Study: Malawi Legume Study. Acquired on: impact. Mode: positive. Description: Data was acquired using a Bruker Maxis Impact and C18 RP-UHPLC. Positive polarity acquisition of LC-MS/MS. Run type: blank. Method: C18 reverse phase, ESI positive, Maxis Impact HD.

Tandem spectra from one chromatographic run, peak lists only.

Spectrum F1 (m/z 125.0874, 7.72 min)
++++ >50%:
115.965; 83.836
+++ 15-50%:
84.164

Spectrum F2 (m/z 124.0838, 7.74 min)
++++ >50%:
84.044; 116.946

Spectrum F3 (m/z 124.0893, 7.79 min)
++++ >50%:
124.088
++ 4-15%:
83.060

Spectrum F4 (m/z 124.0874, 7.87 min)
++++ >50%:
124.086
+ <4%:
115.960

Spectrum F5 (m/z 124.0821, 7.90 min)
++++ >50%:
97.076

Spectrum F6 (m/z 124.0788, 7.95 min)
++++ >50%:
83.061; 101.945

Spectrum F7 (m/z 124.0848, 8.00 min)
++++ >50%:
124.087
++ 4-15%:
106.485
+ <4%:
115.963

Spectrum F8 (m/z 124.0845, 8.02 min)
++++ >50%:
124.087
+ <4%:
84.043; 90.949; 116.973; 83.059

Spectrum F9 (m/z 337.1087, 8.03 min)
++++ >50%:
337.105
+ <4%:
335.225; 167.014; 199.012; 244.174; 272.879; 335.260; 280.093; 162.896; 179.075; 335.184

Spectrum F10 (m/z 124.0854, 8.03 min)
++++ >50%:
124.087
++ 4-15%:
83.057; 116.969
+ <4%:
84.043

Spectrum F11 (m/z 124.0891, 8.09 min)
++++ >50%:
124.087
+ <4%:
83.058; 84.085; 97.955; 116.971

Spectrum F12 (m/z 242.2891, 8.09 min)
++++ >50%:
242.285
++ 4-15%:
238.881; 200.093

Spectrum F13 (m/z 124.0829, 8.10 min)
++++ >50%:
83.059
+++ 15-50%:
97.078; 116.968

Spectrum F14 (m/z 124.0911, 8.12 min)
++++ >50%:
124.087
+ <4%:
83.058; 116.972; 115.967

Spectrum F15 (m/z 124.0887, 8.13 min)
++++ >50%:
124.088
+ <4%:
116.966; 84.045

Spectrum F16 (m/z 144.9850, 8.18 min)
++++ >50%:
121.966
+++ 15-50%:
144.983
++ 4-15%:
121.009; 131.965; 85.038; 123.960

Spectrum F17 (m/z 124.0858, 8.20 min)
++++ >50%:
124.087
++ 4-15%:
123.088; 124.061
+ <4%:
124.041

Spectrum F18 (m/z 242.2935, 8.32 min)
++++ >50%:
87.097; 85.104; 236.887; 238.878; 184.891; 187.051; 240.081

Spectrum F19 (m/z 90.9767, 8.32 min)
++++ >50%:
88.003

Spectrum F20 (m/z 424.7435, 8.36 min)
++++ >50%:
284.817
+++ 15-50%:
408.383; 285.816; 162.907; 310.839; 184.135; 303.831; 302.829; 218.925
++ 4-15%:
312.835; 90.975; 97.100; 242.846; 172.981; 227.958; 409.395; 280.980; 286.817

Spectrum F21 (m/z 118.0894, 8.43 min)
++++ >50%:
118.087
+ <4%:
112.951

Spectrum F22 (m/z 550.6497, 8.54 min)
++++ >50%:
256.958; 298.354; 296.253; 399.922; 369.959; 284.815
+++ 15-50%:
190.875; 150.012; 158.966; 283.291; 548.499; 184.889; 282.279; 442.683; 544.471; 90.963; 151.074; 207.060

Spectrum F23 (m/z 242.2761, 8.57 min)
++++ >50%:
184.889; 219.033
+++ 15-50%:
90.980; 161.095; 163.085; 184.981; 184.811; 217.108; 160.086; 185.893; 85.103

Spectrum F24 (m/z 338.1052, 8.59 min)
++++ >50%:
240.141; 270.911; 110.960; 135.004; 169.036; 97.104; 200.954; 110.914; 336.108; 183.061; 308.900

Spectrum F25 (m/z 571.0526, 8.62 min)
++++ >50%:
571.050
++ 4-15%:
389.246; 184.887; 330.813; 200.957; 333.126; 533.545; 562.739; 175.950; 207.141; 276.867; 133.977; 248.172; 284.276; 247.088; 309.145; 310.843; 311.298

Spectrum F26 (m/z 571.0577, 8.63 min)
++++ >50%:
571.051
++ 4-15%:
81.030; 282.277; 568.566; 184.889; 342.780; 185.894; 400.767; 140.069; 175.126; 214.936; 354.804; 438.792; 90.977; 284.277; 270.912
+ <4%:
329.184; 336.928

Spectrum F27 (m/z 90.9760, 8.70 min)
++++ >50%:
88.003
+++ 15-50%:
89.001; 84.999

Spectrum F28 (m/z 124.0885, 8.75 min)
++++ >50%:
124.087
+ <4%:
83.060; 115.967; 93.046; 84.043; 107.060; 116.965; 113.963

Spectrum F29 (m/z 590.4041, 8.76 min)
++++ >50%:
587.545; 590.399
+++ 15-50%:
588.552; 588.501; 184.888
++ 4-15%:
216.918; 320.861; 284.816; 352.798; 90.974; 588.094; 388.852; 402.742; 80.949; 447.711; 547.086; 310.313; 140.055

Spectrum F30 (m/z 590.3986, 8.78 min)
++++ >50%:
587.547; 590.401
+++ 15-50%:
588.566
++ 4-15%:
184.891; 252.879; 284.820; 175.135; 388.850; 530.745; 467.321; 353.803; 115.076; 588.723; 282.713; 584.812; 366.983; 256.977; 507.685

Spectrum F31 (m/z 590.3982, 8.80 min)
++++ >50%:
590.402; 587.547; 588.552
++ 4-15%:
176.140; 226.956; 568.312; 542.721; 316.891; 561.971; 365.099; 450.874; 352.793; 259.207; 448.999; 451.267; 117.097; 184.889; 310.306

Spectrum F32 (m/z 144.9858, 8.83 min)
++++ >50%:
121.966
+++ 15-50%:
144.983
++ 4-15%:
131.962
+ <4%:
118.973; 123.959; 85.040; 104.950; 80.940; 132.965; 116.949; 121.907

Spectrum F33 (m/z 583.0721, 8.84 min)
++++ >50%:
80.947; 186.124; 81.028; 117.090
+++ 15-50%:
115.075; 82.947; 244.159; 369.795; 214.147; 75.033; 581.281; 579.674; 297.289; 282.271; 302.164; 233.173; 362.927; 190.905

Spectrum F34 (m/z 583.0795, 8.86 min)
++++ >50%:
186.126; 208.915; 273.187; 80.947; 438.285; 117.089; 191.082; 101.095
+++ 15-50%:
162.015; 247.006; 313.208; 81.033; 175.085; 244.172; 389.256; 543.466; 144.918; 380.251

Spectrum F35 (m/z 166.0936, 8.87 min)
++++ >50%:
124.086
+++ 15-50%:
134.963; 142.974
++ 4-15%:
84.045; 118.950; 125.081

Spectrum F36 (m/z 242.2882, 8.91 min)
++++ >50%:
113.134; 176.977; 85.099; 184.877; 202.891

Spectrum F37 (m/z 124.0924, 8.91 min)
++++ >50%:
107.065; 84.043

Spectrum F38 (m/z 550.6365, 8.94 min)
++++ >50%:
550.629
++ 4-15%:
298.348; 298.317; 299.340
+ <4%:
216.923; 211.051; 365.305; 384.842; 548.338; 90.972; 284.821; 298.205; 411.757; 193.201; 385.237; 385.148; 548.433; 115.957

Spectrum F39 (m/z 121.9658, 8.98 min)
++++ >50%:
121.965
+++ 15-50%:
122.060; 121.058
++ 4-15%:
122.097

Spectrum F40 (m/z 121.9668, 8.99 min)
++++ >50%:
121.966
++ 4-15%:
122.098; 122.068; 121.057; 122.054

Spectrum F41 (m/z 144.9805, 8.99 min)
++++ >50%:
121.967
+++ 15-50%:
144.984
++ 4-15%:
131.965; 123.963
+ <4%:
117.978; 116.972; 122.968

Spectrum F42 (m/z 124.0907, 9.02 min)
++++ >50%:
124.087
+ <4%:
84.047; 76.959

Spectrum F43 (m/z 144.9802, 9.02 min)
++++ >50%:
121.966
+++ 15-50%:
144.983
++ 4-15%:
131.961
+ <4%:
135.985; 121.895; 116.971; 123.965; 127.976; 98.949; 103.943

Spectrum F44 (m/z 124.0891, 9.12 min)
++++ >50%:
124.088
+ <4%:
83.059; 103.885; 116.972; 84.031

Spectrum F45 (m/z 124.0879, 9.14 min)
++++ >50%:
124.087
+ <4%:
83.061; 116.964

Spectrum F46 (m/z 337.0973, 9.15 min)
++++ >50%:
269.026; 222.950; 242.847; 220.885; 251.090; 215.084; 200.900; 279.249; 169.144

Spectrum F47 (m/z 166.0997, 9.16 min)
++++ >50%:
166.098
+++ 15-50%:
124.087; 149.073
++ 4-15%:
125.088; 120.082; 148.083; 125.068; 108.038

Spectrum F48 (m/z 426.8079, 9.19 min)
++++ >50%:
90.976
+++ 15-50%:
190.901
++ 4-15%:
353.254; 226.965; 123.120; 226.946; 367.271; 386.982; 242.290; 137.098; 310.839; 425.016; 120.987; 335.821; 384.746; 233.030; 284.787; 401.336

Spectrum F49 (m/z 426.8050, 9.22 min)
++++ >50%:
90.977
++ 4-15%:
408.381; 226.956; 242.848; 190.902; 310.831; 132.986; 262.814; 284.812; 148.012; 191.030; 424.497; 253.104; 190.970; 281.118; 191.899; 161.047; 381.294

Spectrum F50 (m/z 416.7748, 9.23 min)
++++ >50%:
80.947
+++ 15-50%:
82.947; 184.893
++ 4-15%:
415.252; 248.854; 321.250; 191.778; 218.918; 226.046; 414.772; 207.138; 309.136; 317.112

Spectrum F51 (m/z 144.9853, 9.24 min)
++++ >50%:
121.966
+++ 15-50%:
144.983
++ 4-15%:
131.962; 123.964
+ <4%:
122.970; 116.962

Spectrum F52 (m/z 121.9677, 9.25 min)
++++ >50%:
121.966
+++ 15-50%:
122.096
++ 4-15%:
122.070

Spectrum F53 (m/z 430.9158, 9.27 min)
++++ >50%:
226.951
+++ 15-50%:
158.966; 429.317; 90.977; 428.317; 429.275
++ 4-15%:
242.830; 285.832; 300.214; 312.803; 320.866; 203.066; 294.878; 416.061; 265.061; 429.381; 220.868; 262.918

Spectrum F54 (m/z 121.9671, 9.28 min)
++++ >50%:
121.966
+++ 15-50%:
122.096
+ <4%:
122.072

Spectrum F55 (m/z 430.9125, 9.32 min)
++++ >50%:
226.952
+++ 15-50%:
158.963; 90.978; 429.283; 184.889
++ 4-15%:
161.018; 428.306; 238.927; 247.856; 428.927; 296.151; 301.173; 429.320; 206.887; 313.274; 216.919; 91.978; 341.216

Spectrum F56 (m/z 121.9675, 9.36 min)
++++ >50%:
121.965
+++ 15-50%:
122.072; 122.099

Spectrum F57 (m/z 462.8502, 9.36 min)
++++ >50%:
226.953; 158.963
+++ 15-50%:
90.977; 184.886
++ 4-15%:
254.050; 294.954; 300.871; 414.239; 190.887; 336.901; 460.971; 227.026; 460.342; 296.986; 346.782; 191.065; 460.228; 227.957

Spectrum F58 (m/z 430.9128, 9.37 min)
++++ >50%:
226.951
+++ 15-50%:
90.977; 429.308; 429.286; 158.963
++ 4-15%:
369.706; 428.320; 262.991; 90.961; 351.243; 195.106; 226.909; 230.942; 244.833; 363.923; 216.144; 369.202; 182.896

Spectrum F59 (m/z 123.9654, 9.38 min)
++++ >50%:
123.964
+++ 15-50%:
83.059; 106.060
++ 4-15%:
107.059; 116.971; 84.079

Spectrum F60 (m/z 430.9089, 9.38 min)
++++ >50%:
226.951
+++ 15-50%:
158.962; 90.977
++ 4-15%:
226.911; 331.131; 80.946; 429.328; 252.885; 429.277; 270.890; 228.036; 187.048; 201.012; 90.961; 161.017; 227.965; 91.034; 152.014
